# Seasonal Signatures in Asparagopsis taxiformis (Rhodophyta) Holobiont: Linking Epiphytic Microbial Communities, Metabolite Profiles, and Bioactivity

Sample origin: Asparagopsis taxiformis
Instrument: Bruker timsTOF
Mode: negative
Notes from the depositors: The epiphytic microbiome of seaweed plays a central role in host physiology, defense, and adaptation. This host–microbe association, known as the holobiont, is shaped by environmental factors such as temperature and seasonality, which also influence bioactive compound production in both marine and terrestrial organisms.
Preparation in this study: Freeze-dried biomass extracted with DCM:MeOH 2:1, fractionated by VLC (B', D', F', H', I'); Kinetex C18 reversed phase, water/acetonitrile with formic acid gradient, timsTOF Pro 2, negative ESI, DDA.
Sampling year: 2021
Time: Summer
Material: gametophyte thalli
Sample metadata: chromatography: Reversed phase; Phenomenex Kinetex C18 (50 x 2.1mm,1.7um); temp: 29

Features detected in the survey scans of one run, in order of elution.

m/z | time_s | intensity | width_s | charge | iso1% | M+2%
503.2395 | 425 | 2.9e3 | 6 | - | - | -
745.2045 | 425 | 1.9e3 | 9 | - | - | -
615.2300 | 426 | 2.2e3 | 6 | - | - | -
593.2393 | 426 | 2.0e3 | 7 | - | - | -
657.2068 | 426 | 1.9e3 | 10 | - | - | -
299.0445 | 426 | 1.6e3 | 9 | - | - | -
635.2246 | 428 | 2.5e3 | 12 | - | - | -
134.8945 | 428 | 1.9e3 | 11 | - | - | -
675.2377 | 428 | 1.5e3 | 6 | - | - | -
683.2462 | 429 | 2.7e3 | 13 | - | - | -
269.2123 | 431 | 2.4e3 | 6 | - | - | -
359.2622 | 431 | 1.5e3 | 16 | - | - | -
383.1864 | 432 | 2.7e3 | 9 | - | - | -
407.1878 | 433 | 2.0e3 | 9 | - | - | -
290.1562 | 433 | 1.7e3 | 7 | - | - | -
443.1421 | 433 | 1.5e3 | 20 | - | - | -
383.2436 | 435 | 2.2e3 | 11 | - | - | -
437.3267 | 435 | 1.8e3 | 6 | - | - | -
537.1128 | 435 | 1.8e3 | 9 | - | - | -
739.2215 | 436 | 2.5e3 | 6 | - | - | -
288.2262 | 436 | 2.0e3 | 50 | - | - | -
383.1423 | 436 | 1.9e3 | 7 | - | - | -
577.1050 | 436 | 1.5e3 | 8 | - | - | -
459.2752 | 438 | 2.7e3 | 7 | - | - | -
631.2929 | 438 | 2.3e3 | 5 | - | - | -
236.1047 | 439 | 1.1e3 | 12 | - | - | -
319.2298 | 440 | 1.8e3 | 8 | - | - | -
312.9143 | 442 | 2.7e3 | 35 | - | - | -
497.2885 | 442 | 2.2e3 | 8 | - | - | -
400.8680 | 442 | 2.0e3 | 30 | - | - | -
520.3032 | 446 | 2.2e3 | 5 | - | - | -
352.2865 | 446 | 1.6e3 | 5 | - | - | -
469.2820 | 446 | 1.3e3 | 10 | - | - | -
397.1588 | 447 | 3.1e3 | 11 | - | - | -
461.1951 | 447 | 3.0e3 | 10 | - | - | -
421.2033 | 447 | 2.8e3 | 10 | - | - | -
591.1210 | 447 | 2.1e3 | 8 | - | - | -
551.1275 | 447 | 2.0e3 | 10 | - | - | -
437.1513 | 447 | 1.6e3 | 6 | - | - | -
285.2438 | 448 | 2.2e3 | 10 | - | - | -
